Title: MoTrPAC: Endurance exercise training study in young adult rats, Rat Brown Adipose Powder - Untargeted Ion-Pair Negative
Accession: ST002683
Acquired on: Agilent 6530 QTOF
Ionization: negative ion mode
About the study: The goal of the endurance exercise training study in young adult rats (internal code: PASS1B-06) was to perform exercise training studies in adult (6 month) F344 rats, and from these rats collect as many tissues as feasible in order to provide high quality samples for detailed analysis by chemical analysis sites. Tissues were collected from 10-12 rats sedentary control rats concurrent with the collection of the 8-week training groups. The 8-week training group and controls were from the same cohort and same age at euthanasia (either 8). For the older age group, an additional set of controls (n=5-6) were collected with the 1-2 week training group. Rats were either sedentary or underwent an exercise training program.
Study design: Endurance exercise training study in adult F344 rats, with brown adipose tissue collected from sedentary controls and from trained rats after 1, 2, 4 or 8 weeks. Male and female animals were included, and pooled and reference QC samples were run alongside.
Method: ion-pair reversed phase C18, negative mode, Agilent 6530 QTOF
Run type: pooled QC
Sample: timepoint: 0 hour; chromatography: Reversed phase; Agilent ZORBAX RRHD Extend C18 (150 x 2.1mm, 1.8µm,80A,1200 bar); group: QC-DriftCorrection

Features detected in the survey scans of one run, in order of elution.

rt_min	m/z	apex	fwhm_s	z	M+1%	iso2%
7.39	645.097	5.9e3	7	-	-	-
7.39	383.984	3.7e3	11	-	-	-
7.39	420.017	3.5e3	9	-	-	-
7.39	667.078	2.7e3	6	-	-	-
7.39	465.986	2.7e3	9	-	-	-
7.39	390.002	2.7e3	8	-	-	-
7.39	507.976	2.3e3	10	-	-	-
7.40	143.992	6.8e3	12	-	-	-
7.40	421.970	4.9e3	9	-	-	-
7.40	223.021	3.9e3	11	-	-	-
7.40	425.974	3.6e3	11	-	-	-
7.40	508.031	3.4e3	8	-	-	-
7.40	502.015	3.2e3	8	1	29	-
7.40	501.960	2.2e3	10	-	-	-
7.42	426.029	5.7e3	9	-	-	-
7.42	259.023	5.5e3	13	-	-	-
7.42	598.957	4.3e3	8	-	-	-
7.42	522.970	4.3e3	9	-	-	-
7.42	429.011	3.6e3	10	-	-	-
7.44	505.001	1.1e4	9	1	19	-
7.44	498.984	7.4e3	10	1	19	-
7.44	480.987	7.4e3	9	-	-	-
7.44	587.003	5.0e3	7	-	-	-
7.44	440.965	4.8e3	10	-	-	-
7.44	347.012	3.7e3	11	-	-	-
7.44	482.981	3.6e3	8	-	-	-
7.44	540.971	3.1e3	12	-	-	-
7.44	258.991	3.1e3	10	-	-	-
7.44	438.987	3.0e3	10	-	-	-
7.44	518.951	2.8e3	13	-	-	-
7.44	356.992	2.8e3	14	-	-	-
7.44	539.001	2.3e3	10	-	-	-
7.45	340.996	1.2e4	10	-	-	-
7.45	463.013	1.1e4	10	1	17	-
7.45	398.982	1.0e4	14	-	-	-
7.45	305.024	8.5e3	9	1	16	-
7.45	282.958	5.2e3	7	-	-	-
7.45	416.981	5.0e3	10	-	-	-
7.45	358.948	4.7e3	14	-	-	-
7.45	556.971	4.6e3	27	1	29	-
7.45	176.989	4.6e3	9	-	-	-
7.45	171.988	3.5e3	9	-	-	-
7.45	218.007	3.5e3	11	-	-	-
7.45	119.036	3.3e3	6	-	-	-
7.45	318.975	3.3e3	20	-	-	-
7.45	476.960	3.2e3	13	-	-	-
7.45	450.994	3.0e3	10	-	-	-
7.45	117.929	2.9e3	10	-	-	-
7.45	173.014	2.7e3	13	-	-	-
7.45	604.972	2.3e3	10	-	-	-
7.45	436.952	2.3e3	8	-	-	-
7.45	335.011	2.3e3	6	-	-	-
7.45	446.965	2.3e3	5	-	-	-
7.45	458.924	2.2e3	4	-	-	-
7.47	169.013	4.5e3	12	-	-	-
7.47	532.991	2.5e3	8	-	-	-
7.47	450.988	2.3e3	16	-	-	-
7.47	310.203	2.3e3	19	-	-	-
7.49	542.971	2.5e3	7	-	-	-
7.50	187.982	8.3e3	8	-	-	-
7.50	271.012	3.2e3	9	-	-	-
7.50	384.986	3.1e3	11	-	-	-
7.50	327.001	2.8e3	8	-	-	-
7.52	87.010	6.8e3	10	-	-	-
7.52	85.028	6.6e3	5	-	-	-
7.52	113.023	6.6e3	9	-	-	-
7.52	425.001	5.8e3	9	-	-	-
7.52	468.989	4.9e3	5	-	-	-
7.52	393.008	4.0e3	4	-	-	-
7.52	75.010	4.0e3	5	-	-	-
7.52	360.975	3.7e3	8	-	-	-
7.52	600.967	3.5e3	6	-	-	-
7.52	134.895	2.4e3	15	-	-	-
7.54	480.997	1.1e4	5	-	-	-
7.54	189.009	8.6e3	8	-	-	-
7.54	157.012	5.3e3	6	-	-	-
7.54	464.994	5.2e3	9	-	-	-
7.54	185.007	5.0e3	8	-	-	-
7.54	1024.006	4.6e3	6	-	-	-
7.54	606.990	4.3e3	6	-	-	-
7.54	283.007	3.6e3	4	-	-	-
7.54	206.982	3.6e3	5	-	-	-
7.54	55.018	3.2e3	4	-	-	-
7.54	512.976	2.9e3	9	-	-	-
7.54	160.963	2.7e3	8	-	-	-
7.54	513.012	2.4e3	8	-	-	-
7.54	444.971	2.4e3	8	-	-	-
7.55	339.008	5.5e3	5	-	-	-
7.55	349.013	4.6e3	9	-	-	-
7.55	476.104	4.4e3	6	-	-	-
7.55	437.001	4.3e3	7	-	-	-
7.55	348.972	3.4e3	8	-	-	-
7.55	370.990	3.4e3	7	-	-	-
7.55	213.003	3.2e3	6	-	-	-
7.55	452.986	3.2e3	5	-	-	-
7.55	439.980	2.8e3	11	-	-	-
7.55	534.988	2.5e3	9	-	-	-
7.55	288.985	2.5e3	6	-	-	-
7.55	590.988	2.4e3	8	-	-	-
7.57	320.093	5.5e3	6	-	-	-
7.57	342.998	5.1e3	10	-	-	-
7.57	432.114	4.3e3	7	-	-	-
7.57	442.975	3.7e3	13	-	-	-
7.57	115.998	3.5e3	9	-	-	-
7.57	524.977	3.4e3	12	-	-	-
7.57	245.000	3.0e3	15	-	-	-
7.57	328.939	2.6e3	7	-	-	-
7.57	342.075	2.5e3	4	-	-	-
7.57	584.980	2.4e3	6	-	-	-
7.59	393.015	4.5e3	9	-	-	-
7.59	236.949	4.5e3	6	-	-	-
7.59	458.993	3.5e3	6	-	-	-
7.59	254.966	2.8e3	13	-	-	-
7.59	507.000	2.7e3	8	-	-	-
7.59	566.973	2.4e3	13	-	-	-
7.60	311.016	1.1e4	9	-	-	-
7.60	415.002	6.4e3	7	-	-	-
7.60	313.990	5.7e3	7	-	-	-
7.62	390.144	5.0e3	15	-	-	-
7.62	456.996	4.8e3	15	-	-	-
7.62	100.934	4.7e3	15	-	-	-
7.62	572.989	4.1e3	8	-	-	-
7.62	497.004	4.1e3	7	-	-	-
7.62	499.985	2.4e3	12	-	-	-
7.62	368.930	2.3e3	14	-	-	-
7.64	516.955	5.1e3	15	-	-	-
7.64	282.959	4.5e3	17	-	-	-
7.64	482.989	4.3e3	14	-	-	-
7.64	223.021	3.8e3	15	-	-	-
7.64	538.998	3.1e3	15	-	-	-
7.64	334.980	3.0e3	32	-	-	-
7.64	356.995	2.9e3	6	-	-	-
7.64	476.966	2.2e3	7	-	-	-
7.65	132.924	1.1e4	16	-	-	-
7.65	316.980	7.9e3	16	-	-	-
7.65	296.186	6.8e3	15	-	-	-
7.65	119.948	3.8e3	16	-	-	-
7.65	662.988	3.1e3	11	-	-	-
7.65	382.013	2.9e3	14	-	-	-
7.65	392.141	2.2e3	18	-	-	-
7.67	99.927	4.6e3	14	-	-	-
7.67	378.189	3.2e3	13	-	-	-
7.67	438.988	3.2e3	15	-	-	-
7.67	318.979	3.0e3	23	-	-	-
7.67	300.010	2.9e3	17	-	-	-
7.67	215.186	2.8e3	18	-	-	-
7.67	277.182	2.4e3	26	-	-	-
7.67	524.971	2.3e3	4	-	-	-
7.69	374.994	6.4e3	15	-	-	-
7.69	622.973	2.9e3	25	-	-	-
7.69	511.018	2.7e3	26	-	-	-
7.69	188.017	2.3e3	16	-	-	-
7.69	574.955	2.2e3	16	-	-	-
7.70	454.174	4.5e3	13	1	40	-
7.70	276.943	4.5e3	21	-	-	-
7.70	580.986	4.5e3	15	-	-	-
7.70	392.966	4.1e3	25	-	-	-
7.70	546.990	3.7e3	13	-	-	-
7.70	258.992	3.0e3	16	-	-	-
7.70	545.015	3.0e3	28	-	-	-
7.70	604.973	2.9e3	13	1	43	-
7.70	680.960	2.6e3	16	-	-	-
7.70	494.936	2.5e3	6	-	-	-
7.70	507.985	2.3e3	6	-	-	-
7.70	188.020	2.3e3	7	-	-	-
7.72	325.016	1.1e4	7	1	18	-
7.72	398.983	1.1e4	14	-	-	-
7.72	587.004	5.9e3	13	1	22	-
7.72	382.986	3.2e3	12	-	-	-
7.72	364.963	3.0e3	14	-	-	-
7.72	562.987	2.9e3	31	-	-	-
7.72	520.981	2.7e3	8	-	-	-
7.72	345.015	2.2e3	12	-	-	-
7.74	340.996	1.1e4	15	-	-	-
7.74	305.024	1.1e4	14	-	-	-
7.74	480.987	8.1e3	12	1	25	-
7.74	498.985	8.0e3	14	-	-	-
7.74	115.922	6.1e3	13	-	-	-
7.74	440.966	5.5e3	12	1	29	51
7.74	358.950	5.3e3	16	-	-	-
7.74	306.050	5.2e3	9	-	-	-
7.74	372.171	5.1e3	15	-	-	-
7.74	400.984	5.0e3	14	-	-	-
7.74	474.969	4.5e3	13	-	-	-
7.74	522.967	4.4e3	14	-	-	-
7.74	176.989	4.4e3	12	-	-	-
7.74	347.012	4.3e3	12	-	-	-
7.74	434.952	3.8e3	15	-	-	-
7.74	407.018	3.3e3	9	1	41	-
7.74	103.041	2.9e3	22	-	-	-
7.74	489.023	2.9e3	6	-	-	-
7.74	472.147	2.8e3	13	-	-	-
7.74	429.015	2.8e3	13	-	-	-
7.74	536.177	2.7e3	12	-	-	-
7.74	465.987	2.5e3	15	-	-	-
7.74	483.961	2.4e3	10	-	-	-
7.74	628.992	2.3e3	15	-	-	-
7.74	425.033	2.2e3	12	-	-	-
7.75	463.013	1.1e4	15	-	-	-
7.75	387.026	1.1e4	13	1	13	-
7.75	469.029	5.8e3	12	-	-	-
7.75	425.974	4.0e3	15	-	-	-
7.75	540.972	3.6e3	10	-	-	-
7.75	185.044	2.5e3	14	-	-	-
7.75	483.966	2.4e3	15	-	-	-
7.75	418.094	2.2e3	5	-	-	-
7.77	143.992	8.2e3	16	-	-	-
7.77	363.007	2.9e3	16	-	-	-
7.77	299.160	2.8e3	13	-	-	-
7.77	215.921	2.5e3	14	-	-	-
7.77	261.030	2.3e3	24	-	-	-
7.79	383.984	3.6e3	17	-	-	-
7.79	507.976	3.5e3	5	-	-	-
7.79	445.011	3.0e3	13	-	-	-
7.79	343.970	2.9e3	17	-	-	-
7.80	259.023	7.8e3	16	-	-	-
7.80	343.999	3.6e3	12	-	-	-
7.80	237.951	2.9e3	25	-	-	-
7.80	222.953	2.2e3	10	-	-	-
7.82	219.978	6.4e3	24	-	-	-
7.82	512.969	2.4e3	7	-	-	-
7.84	250.994	2.9e3	9	-	-	-
7.84	181.948	2.4e3	6	-	-	-
7.85	96.970	1.1e4	12	-	-	-
7.85	168.991	6.9e3	7	-	-	-
7.85	253.969	5.7e3	7	-	-	-
7.85	360.972	4.7e3	4	-	-	-
7.85	338.989	4.1e3	7	-	-	-
7.85	200.955	3.9e3	8	-	-	-
7.85	279.915	2.6e3	11	-	-	-
7.85	348.962	2.2e3	6	-	-	-
7.87	268.917	2.8e3	7	-	-	-
7.89	82.954	2.7e3	5	-	-	-
7.90	502.999	5.9e3	7	-	-	-
7.90	583.058	5.5e3	7	1	16	-
7.90	449.057	4.6e3	6	1	21	-
7.90	685.015	4.3e3	6	-	-	-
7.92	386.024	1.0e4	7	-	-	-
7.92	427.014	1.0e4	7	1	21	-
7.92	839.041	9.4e3	6	1	30	11
7.92	511.037	6.0e3	6	1	31	-
7.92	1009.049	5.2e3	5	1	35	24
7.92	861.025	4.9e3	6	1	26	-
7.92	691.028	3.9e3	5	1	32	-
7.92	1163.081	3.9e3	6	1	36	-
7.92	599.985	3.3e3	7	-	-	-
7.92	1031.027	3.1e3	6	1	34	-
7.92	280.023	3.1e3	7	-	-	-
7.92	441.945	2.9e3	8	-	-	-
7.92	1185.060	2.7e3	4	-	-	-
7.92	1100.043	2.7e3	6	1	34	-
7.92	442.986	2.7e3	7	-	-	-
7.92	767.021	2.6e3	6	1	44	-
7.92	706.990	2.5e3	6	-	-	-
7.92	553.047	2.5e3	6	-	-	-
7.94	1015.064	1.1e4	6	1	43	-
7.94	754.024	1.1e4	6	1	27	-
7.94	429.988	8.0e3	7	-	-	-
7.94	423.970	7.2e3	7	-	-	-
7.94	486.968	5.6e3	6	1	19	-
7.94	438.970	5.4e3	7	1	18	-
7.94	748.007	4.7e3	6	1	30	-
7.94	481.017	4.4e3	7	-	-	-
7.94	302.003	3.8e3	6	-	-	-
7.94	1094.023	2.8e3	5	-	-	-
7.94	769.989	2.8e3	6	-	-	-
7.94	745.031	2.4e3	6	-	-	-
7.94	789.004	2.2e3	7	-	-	-
7.95	505.975	3.2e3	7	-	-	-
7.95	524.984	3.1e3	6	-	-	-
7.95	789.076	2.7e3	5	-	-	-
7.95	832.982	2.7e3	11	-	-	-
7.95	509.015	2.4e3	7	-	-	-
7.95	571.944	2.3e3	6	-	-	-
7.97	492.984	8.6e3	7	-	-	-
7.97	983.994	4.1e3	11	1	25	-
8.02	61.985	1.1e4	6	-	-	-
8.02	216.988	7.6e3	6	-	-	-
8.02	1034.060	4.8e3	5	1	39	-
8.02	1019.052	4.2e3	4	1	39	-
8.02	219.962	3.6e3	6	-	-	-
8.02	380.983	3.1e3	6	-	-	-
8.02	673.037	2.5e3	4	-	-	-
8.03	979.948	9.7e3	6	1	38	-
8.03	368.996	7.7e3	6	1	18	-
8.03	517.000	4.5e3	5	-	-	-
8.03	78.954	4.2e3	6	-	-	-
8.03	298.985	4.0e3	6	-	-	-
8.03	1087.020	4.0e3	6	-	-	-
8.03	447.949	4.0e3	6	-	-	-
8.03	434.041	3.4e3	6	-	-	-
8.03	801.992	3.3e3	6	-	-	-
8.03	453.968	2.8e3	6	-	-	-
8.03	1056.042	2.6e3	7	1	75	-
8.03	376.092	2.3e3	6	-	-	-
8.05	384.006	1.0e4	6	1	16	-
8.05	1102.032	7.6e3	6	1	46	21
8.05	817.000	7.4e3	6	1	41	-
8.05	1065.041	7.4e3	6	-	-	-
8.05	446.934	7.1e3	6	-	-	-
8.05	444.982	5.3e3	6	-	-	-
8.05	214.166	5.0e3	6	-	-	-
8.05	810.984	4.5e3	6	-	-	-
8.05	459.988	4.0e3	6	-	-	-
8.05	461.944	3.9e3	6	-	-	-
8.05	234.959	3.7e3	6	-	-	-
8.05	795.975	3.1e3	6	-	-	-
8.05	1066.059	3.1e3	4	1	46	-
8.05	141.007	3.1e3	6	-	-	-
8.05	532.008	3.0e3	12	-	-	-
8.05	1065.573	2.2e3	5	-	-	-
8.07	1088.088	9.6e3	5	1	39	14
8.07	1117.040	7.7e3	5	1	47	21
8.07	1110.068	5.2e3	5	-	-	-
8.07	832.009	4.5e3	5	-	-	-
8.07	1111.052	3.7e3	5	1	39	-
8.07	1132.049	3.3e3	5	-	-	-
8.07	902.554	2.8e3	5	-	-	-
8.07	825.991	2.3e3	5	-	-	-
8.08	525.952	2.8e3	6	-	-	-
8.08	516.958	2.7e3	8	-	-	-
8.15	217.003	8.6e3	24	-	-	-
8.15	299.006	4.4e3	23	-	-	-
8.17	381.009	4.0e3	24	-	-	-
8.17	408.006	3.1e3	9	-	-	-
8.18	222.952	3.0e3	23	-	-	-
8.20	219.978	5.2e3	23	-	-	-
8.22	143.991	4.6e3	25	-	-	-
8.25	161.913	4.0e3	13	-	-	-
8.25	234.975	3.2e3	25	-	-	-
8.35	356.104	2.5e3	6	-	-	-
8.37	434.072	4.4e3	7	1	18	-
8.37	134.047	3.6e3	6	-	-	-
8.38	116.928	3.3e3	12	-	-	-
8.40	225.927	5.4e3	22	-	-	-
8.40	243.899	2.6e3	23	-	-	-
8.40	643.251	2.4e3	10	1	39	-
8.42	354.134	3.1e3	6	-	-	-
8.42	301.980	2.8e3	21	-	-	-
8.42	358.198	2.5e3	11	-	-	-
8.45	420.043	3.4e3	5	1	22	-
8.45	383.984	2.5e3	23	-	-	-
8.47	273.997	2.6e3	4	-	-	-
8.48	321.049	4.1e3	4	-	-	-
8.50	680.112	6.5e3	4	-	-	-
8.50	360.072	3.8e3	7	-	-	-
8.52	682.128	8.3e3	5	1	32	-
8.52	709.117	6.3e3	12	-	-	-
8.52	1027.175	4.0e3	7	1	57	-
8.52	1029.191	3.4e3	4	-	-	-
8.52	668.112	3.2e3	4	-	-	-
8.52	453.015	2.9e3	13	-	-	-
8.52	464.974	2.7e3	10	-	-	-
8.52	1164.104	2.7e3	10	-	-	-
8.53	707.135	5.7e3	6	-	-	-
8.53	461.997	5.5e3	10	-	-	-
8.53	507.020	4.8e3	12	1	24	-
8.53	211.001	4.8e3	11	-	-	-
8.53	1096.101	4.4e3	8	-	-	-
8.53	526.028	3.4e3	14	-	-	-
8.53	888.633	3.2e3	8	2	74	-
8.53	1098.100	2.9e3	8	1	44	-
8.53	463.993	2.2e3	9	-	-	-
8.55	794.059	1.1e4	11	-	-	-
8.55	1055.200	1.0e4	7	-	-	-
8.55	361.074	9.2e3	8	-	-	-
8.55	1062.665	8.5e3	7	1	24	-
8.55	791.088	7.6e3	9	1	28	-
8.55	368.037	7.3e3	11	1	19	-
8.55	59.958	4.7e3	5	-	-	-
8.55	1073.154	4.7e3	8	2	86	-
8.55	1070.150	4.3e3	8	2	87	-
8.55	1056.189	4.1e3	8	-	-	-
8.55	666.108	3.0e3	6	-	-	-
8.55	1160.138	2.9e3	9	-	-	-
8.55	60.117	2.8e3	4	-	-	-
8.55	63.454	2.8e3	6	-	-	-
8.55	61.616	2.7e3	5	-	-	-
8.55	1054.199	2.7e3	7	-	-	-
8.55	59.879	2.6e3	5	-	-	-
8.55	1077.181	2.6e3	8	-	-	-
8.55	61.062	2.5e3	5	-	-	-
8.55	1081.639	2.4e3	7	2	67	-
8.55	62.333	2.3e3	4	-	-	-
8.57	504.045	9.0e3	11	1	26	-
8.57	78.959	8.4e3	7	-	-	-
8.57	793.046	7.3e3	8	-	-	-
8.57	300.106	6.8e3	8	-	-	-
8.57	450.041	5.2e3	14	1	21	-
8.57	1059.156	4.6e3	7	2	83	-
8.57	443.986	4.2e3	8	-	-	-
8.57	96.970	4.0e3	10	-	-	-
8.57	670.093	3.5e3	10	1	33	-
8.57	1140.107	3.5e3	7	1	51	29
8.57	896.616	3.3e3	8	2	74	-
8.57	885.626	3.1e3	6	2	76	-
8.57	899.624	3.0e3	8	2	80	-
8.57	459.196	2.6e3	5	-	-	-
8.57	316.074	2.5e3	6	-	-	-
8.57	88.040	2.5e3	5	-	-	-
